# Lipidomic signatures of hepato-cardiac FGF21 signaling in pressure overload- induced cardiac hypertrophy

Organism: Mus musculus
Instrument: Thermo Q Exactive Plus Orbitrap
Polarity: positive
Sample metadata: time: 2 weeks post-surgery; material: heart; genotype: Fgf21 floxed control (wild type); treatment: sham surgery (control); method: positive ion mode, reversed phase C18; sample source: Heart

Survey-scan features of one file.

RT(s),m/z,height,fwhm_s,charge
308,362.2531,9.6e4,113,-
308,918.6056,8.6e4,6,1
309,728.5224,4.5e5,8,1
309,881.5686,1.4e5,8,1
309,788.5232,8.0e4,9,1
310,736.4913,1.1e6,7,1
310,864.5894,6.3e5,9,1
310,195.1225,1.5e5,6,-
310,758.4731,1.1e5,7,1
310,186.0580,7.0e5,210,-
310,834.5271,5.2e5,12,-
310,332.2072,1.1e5,208,-
311,554.3956,3.6e5,14,-
311,872.5785,2.6e5,11,1
311,817.4992,1.1e5,5,1
311,856.5093,7.9e4,8,1
312,812.5431,3.7e5,8,1
312,623.5027,3.6e5,10,1
312,776.5204,1.6e5,6,1
312,795.5174,1.0e5,6,1
313,542.5656,1.3e5,51,-
313,907.5286,9.9e4,6,-
314,704.5223,1.4e6,16,1
314,1289.9435,2.6e5,6,1
315,645.4754,1.4e6,6,2
315,738.5069,8.3e5,7,1
315,430.6522,5.2e5,8,3
315,738.5420,2.8e5,7,1
315,846.5953,2.2e5,8,1
315,818.5706,1.7e5,5,-
315,798.5645,1.0e5,11,-
316,888.5990,3.4e5,15,1
316,874.6061,2.7e5,16,1
316,768.5511,2.4e5,8,1
316,933.4931,2.1e5,16,1
316,853.0466,2.0e5,14,1
316,800.5576,1.5e5,4,-
317,902.5741,8.2e5,6,1
317,885.5461,4.2e5,6,1
317,835.5285,3.4e5,15,1
317,788.5556,2.4e5,6,1
317,1267.3301,2.3e5,8,1
317,850.5912,2.2e5,12,1
317,1275.8107,1.7e5,7,-
317,195.1222,1.6e5,8,-
317,434.7606,1.2e5,10,2
317,858.5281,1.1e5,6,-
317,1276.3108,1.1e5,6,-
317,677.5583,1.0e5,7,-
317,170.1174,8.0e4,152,-
318,625.5178,1.4e6,7,1
318,770.5121,1.2e6,6,1
318,833.5575,1.2e6,7,-
318,495.8880,1.2e6,6,2
318,207.7657,4.7e5,7,-
318,990.7715,2.7e5,6,1
318,330.9275,2.6e5,6,3
318,207.7627,1.9e5,7,-
318,831.3494,1.8e5,5,-
318,1106.7813,1.8e5,13,-
318,815.5782,1.3e5,23,-
318,839.6253,1.1e5,7,-
318,947.6434,9.9e4,8,-
318,868.5046,8.1e4,13,-
319,184.0729,2.2e6,7,1
319,553.8940,5.9e5,14,1
319,808.5856,4.7e5,8,1
319,859.0269,3.3e5,8,1
319,829.7801,1.6e5,8,2
319,774.5644,1.4e5,5,-
319,1273.3079,1.3e5,8,-
319,743.5409,1.2e5,12,-
319,834.5040,1.1e5,11,-
319,822.5622,1.0e5,9,-
319,850.5432,1.0e5,9,-
319,829.5752,9.3e4,5,-
319,621.4873,8.8e4,7,-
320,575.5017,8.0e5,6,1
320,419.3122,6.6e5,8,2
320,1273.8068,3.6e5,8,2
320,850.0389,2.1e5,11,-
320,820.5848,1.4e5,6,-
320,1264.3197,1.2e5,8,2
320,1256.3382,1.1e5,7,2
320,870.5253,1.0e5,14,-
321,837.6144,8.6e5,7,1
321,727.5724,1.5e5,10,1
321,842.0560,1.3e5,9,-
321,1307.8004,1.2e5,8,1
321,1267.8308,3.2e5,11,1
321,859.5291,2.1e5,4,-
321,774.5057,9.2e4,4,-
323,868.5217,5.9e5,15,1
323,784.4869,2.1e5,9,1
323,195.1223,1.8e5,12,-
323,783.5597,1.6e5,9,-
323,893.0228,9.3e4,4,-
323,742.5373,1.5e5,12,-
323,963.6795,1.5e5,10,1
323,782.5100,9.9e4,6,1
323,921.5426,8.7e4,10,-
323,1302.7863,7.9e4,5,2
324,888.6209,2.0e6,18,1
324,762.5418,4.7e5,9,1
324,784.5109,2.1e5,11,1
325,827.5406,9.7e4,9,-
326,752.5191,4.2e5,10,1
326,788.5902,2.0e5,8,1
326,937.5270,1.9e5,11,1
326,920.5377,1.7e5,10,-
326,914.5179,7.9e4,10,-
327,171.1852,1.0e6,18,-
327,862.6037,1.1e5,10,-
328,838.5352,5.9e5,7,1
328,345.6032,3.3e5,6,3
328,826.5374,1.9e5,10,-
328,440.3579,1.5e5,244,-
328,517.9019,2.8e6,6,2
328,1034.7963,9.0e5,7,1
328,549.4871,1.4e5,15,1
329,169.1696,9.7e5,55,-
329,711.5409,5.6e5,6,1
329,601.5185,5.3e5,7,1
329,878.5728,3.1e5,6,1
329,861.5460,1.2e5,7,1
329,883.5300,1.0e5,7,-
330,714.5426,8.7e4,17,-
330,820.5282,7.8e4,5,-
330,211.1931,7.7e4,13,-
331,225.2087,1.1e5,11,-
332,721.5854,6.3e5,8,1
332,445.3667,3.5e5,11,-
332,881.6011,3.2e5,7,-
332,822.5270,2.2e5,16,1
332,844.5073,2.1e5,8,1
332,712.4908,2.0e5,7,1
332,810.5268,1.9e5,11,1
333,814.5355,8.7e5,7,1
333,909.6316,5.9e5,9,1
333,623.5029,5.1e5,12,1
333,923.6471,3.8e5,9,1
333,764.5381,2.5e5,6,1
333,778.5540,1.5e5,6,1
333,841.5913,1.1e5,12,-
333,694.4591,9.9e4,5,-
333,867.5659,8.2e4,8,-
334,839.5533,5.6e5,10,-
334,867.5848,3.9e5,9,1
334,850.6067,3.6e5,14,1
334,599.5029,2.5e5,9,1
334,716.5220,1.1e5,15,1
334,895.6165,9.3e4,8,-
334,677.4329,9.3e4,4,-
335,816.5540,3.6e5,8,1
335,1249.7377,2.1e5,6,1
335,582.4721,1.2e5,7,-
335,1227.7558,8.9e4,7,1
336,385.3455,3.1e5,6,1
336,779.5406,2.5e5,23,-
336,848.5777,2.1e5,11,1
337,880.5834,8.8e5,8,1
337,906.5990,4.1e5,7,1
337,814.6045,3.8e5,8,1
337,882.6023,3.7e5,8,1
337,834.5991,3.6e5,11,1
337,840.5877,1.9e5,14,-
337,832.4868,1.4e5,6,1
337,845.4398,1.3e5,11,-
337,446.3700,1.2e5,11,-
337,880.5631,1.2e5,7,-
338,810.5022,2.0e6,11,1
338,766.5379,3.1e5,7,1
338,902.5733,2.9e5,6,1
338,826.4767,1.8e5,8,1
338,776.5588,1.5e5,10,1
338,885.5460,1.2e5,6,1
338,846.5742,7.9e4,6,-
338,734.5688,7.7e4,8,-
339,647.5027,7.3e5,7,1
339,875.6260,6.7e5,7,1
339,692.5218,6.2e5,7,1
339,889.6416,3.7e5,7,-
339,758.5133,1.8e5,6,1
339,802.5943,7.7e4,7,-
339,764.5586,1.8e6,8,1
339,184.0729,1.0e6,4,1
339,625.5184,5.1e5,7,1
339,768.5538,3.9e5,9,1
339,647.4792,1.3e5,6,-
339,814.5559,1.2e5,4,1
339,798.5640,1.1e5,8,1
339,170.0962,8.4e4,177,-
341,856.5651,1.2e6,6,1
341,865.5687,4.5e5,9,1
341,848.5424,1.8e5,7,1
342,783.5630,1.1e6,8,1
342,649.5188,3.4e5,8,1
342,784.5850,2.3e5,8,1
342,864.6014,1.4e5,11,-
342,404.4088,1.1e5,5,-
342,914.6367,1.0e5,13,-
343,746.5117,4.3e5,7,-
343,844.5236,2.2e5,12,1
343,935.6467,1.8e5,14,1
343,949.6625,1.4e5,14,-
343,893.6000,1.4e5,14,-
343,939.6781,8.4e4,9,-
344,828.5497,1.7e6,9,1
344,864.6210,1.1e6,14,1
344,510.3697,5.2e5,9,3
344,765.0520,4.4e5,8,1
344,715.5746,3.1e5,10,1
344,907.6173,1.6e5,11,-
344,766.5743,8.4e4,7,1
344,850.2497,1.5e5,6,1
344,818.5082,1.1e5,5,-
344,383.2794,1.0e5,6,-
345,802.5364,6.7e5,13,1
345,760.4886,1.5e5,6,1
345,383.0287,1.1e5,8,2
346,838.6051,5.2e5,11,1
346,688.4907,3.5e5,7,1
346,894.6027,9.9e4,12,-
346,950.6653,8.3e4,11,-
347,762.5068,9.4e5,7,1
347,790.5735,8.8e5,19,1
347,747.5169,8.2e5,9,1
347,741.5514,5.9e5,7,1
347,890.6375,2.7e5,8,1
347,824.5769,1.7e5,8,1
347,908.6195,8.7e4,12,-
347,786.5272,8.2e4,16,-
348,764.5435,2.1e6,8,1
348,854.5665,4.1e5,9,1
348,734.5778,2.6e5,6,1
348,848.6363,2.1e5,7,1
348,572.5243,1.0e5,5,-
349,720.4964,1.0e6,7,1
349,769.4991,4.8e5,9,1
349,738.5423,2.4e5,8,1
349,851.6336,2.1e5,5,-
349,426.3204,1.7e5,8,-
349,834.6204,1.5e5,7,1
349,742.4778,9.5e4,5,-
350,814.5372,2.8e5,7,-
350,195.1223,1.5e5,4,-
350,877.6246,1.1e5,9,-
350,366.2477,8.3e4,48,-
351,517.9020,1.1e6,8,2
351,1034.7964,4.7e5,7,1
351,840.5502,3.5e5,10,1
351,846.5989,1.8e5,8,1
351,345.6032,1.2e5,7,3
351,445.3668,1.1e5,9,-
351,562.5190,8.2e4,6,-
352,613.5185,2.0e5,6,1
352,890.5747,1.3e5,7,1
352,866.5899,1.1e5,6,1
353,796.5469,7.8e4,5,-
354,394.5368,8.9e4,8,-
354,772.4889,8.1e4,7,-
355,750.5070,1.2e6,7,1
355,525.0451,1.0e6,7,3
355,836.5566,1.7e5,10,-
355,787.0631,7.3e5,9,2
355,826.6068,2.6e5,11,-
355,821.5271,2.1e5,13,-
355,394.2862,1.7e5,10,2
355,872.6268,1.1e5,10,1
356,760.5850,2.0e5,8,1
356,885.4920,1.5e5,10,1
356,811.5292,1.3e5,12,-
356,838.5365,1.1e5,7,1
356,1202.3087,9.2e4,4,-
356,1195.8334,8.9e4,4,-
357,840.6212,1.8e6,13,1
357,394.0353,2.1e5,9,-
357,810.5992,1.7e5,11,1
357,805.0500,1.5e5,7,-
357,1004.7592,8.1e4,6,1
358,820.5238,4.4e5,11,-
358,872.5380,1.5e5,11,-
358,827.6110,1.2e5,11,-
358,1496.0659,9.8e4,6,1
358,837.5596,8.4e4,9,-
359,736.4884,2.4e5,8,1
359,915.6775,1.2e5,11,1
359,742.5740,7.7e4,10,-
360,582.4722,2.5e6,6,1
360,851.6339,4.0e5,7,1
360,486.3546,1.1e5,54,-
361,746.5120,7.6e5,8,-
361,426.3203,2.8e5,7,2
361,889.5283,1.6e5,16,1
361,554.4772,1.1e5,6,-
361,848.5778,7.9e4,7,1
362,171.1852,9.7e5,39,-
362,850.5930,1.1e5,9,-
362,222.1484,9.8e4,53,-
362,362.2527,9.2e4,50,-
363,788.5575,7.5e5,17,-
363,745.5853,4.0e5,9,1
363,348.2371,9.4e4,51,-
364,814.5379,2.9e6,8,1
364,751.5835,1.8e6,6,1
364,786.5035,7.1e5,9,1
364,376.2943,7.1e5,8,2
364,836.5192,1.8e5,9,1
364,418.2789,9.0e4,53,-
366,760.4894,2.5e5,8,1
366,911.6475,1.0e5,9,1
366,808.4855,9.9e4,8,1
367,186.0577,6.9e5,55,-
367,353.2917,3.4e5,7,2
367,230.2473,1.1e5,54,-
368,462.3052,1.0e5,17,-
368,208.1328,8.9e4,37,-
368,798.5039,1.7e5,9,1
370,274.2732,3.3e5,58,-
370,814.6032,2.3e5,7,1
370,460.2682,1.6e5,18,1
370,346.2215,1.3e5,33,-
370,376.2321,1.3e5,16,-
370,364.2320,1.2e5,19,-
370,390.2477,1.0e5,19,-
370,176.1277,8.8e4,56,-
370,791.5607,8.2e4,9,-
371,601.5184,8.5e5,7,1
371,534.4874,3.5e5,5,-
371,893.6364,3.3e5,5,1
371,339.2885,3.3e5,9,-
371,851.5897,3.2e5,5,-
371,552.4978,2.8e5,5,-
371,812.5190,2.7e5,7,1
371,865.6047,2.4e5,5,1
371,718.5824,2.4e5,4,-
371,907.6520,1.9e5,6,-
371,502.3153,1.3e5,15,-
371,474.2840,1.1e5,18,-
371,392.2633,1.0e5,32,-
371,378.2477,9.9e4,16,-
371,406.2790,9.8e4,52,-
371,838.5714,9.7e4,6,-
371,302.1953,9.4e4,55,-
371,334.2213,9.2e4,55,-
371,352.2321,8.7e4,37,-
371,882.5995,2.1e6,9,1
371,730.5377,1.8e6,6,1
371,746.5116,1.1e6,8,1
371,740.5588,9.8e5,11,-
371,719.5691,4.7e5,5,1
371,575.5025,4.3e5,7,-
371,762.5059,3.9e5,6,-
371,429.3717,3.0e5,9,-
371,810.5260,2.5e5,5,-
371,386.3769,2.2e5,8,-
371,563.5027,1.9e5,5,-
371,824.5415,1.7e5,5,1
371,836.5407,1.4e5,4,-
371,300.2008,1.4e5,57,-
371,795.5140,9.8e4,7,-
371,691.5751,9.5e4,10,-
371,626.5224,7.9e4,11,-
373,858.5992,2.7e6,7,1
373,651.5340,2.5e6,11,1
373,385.2725,2.0e6,7,1
373,766.5738,1.6e6,7,1
373,584.2970,1.2e6,7,1
373,566.2866,1.0e6,5,-
373,823.5580,9.3e5,5,1
373,911.5613,7.2e5,8,-
373,718.5368,6.4e5,7,-
373,695.4839,3.9e5,17,-
373,767.5321,2.8e5,6,-
373,513.8417,2.7e5,6,-
373,463.9907,2.4e5,6,-
373,211.1931,9.3e4,14,-
375,725.5557,2.9e6,7,1
375,928.5902,1.7e6,11,1
375,1406.1384,1.7e6,7,1
375,525.0444,6.0e5,7,3
377,188.2464,1.7e5,10,-
379,807.3128,9.5e5,10,-
379,560.9014,5.0e5,11,2
379,188.1080,4.6e5,11,-
379,374.2698,4.5e5,9,-
379,188.1058,3.1e5,10,-
379,188.2206,2.8e5,9,-
381,791.5783,1.8e6,8,-
381,201.7632,1.4e6,10,-
381,805.5752,6.1e5,8,-
381,716.5576,5.4e5,13,-
381,520.5078,5.0e5,7,-
381,202.0166,3.0e5,8,-
381,202.0148,2.2e5,9,-
382,790.5754,2.1e6,16,-
382,764.5562,2.1e6,10,1
382,201.5144,4.1e5,7,-
382,226.1195,2.9e5,10,-
382,425.6546,2.7e5,12,-
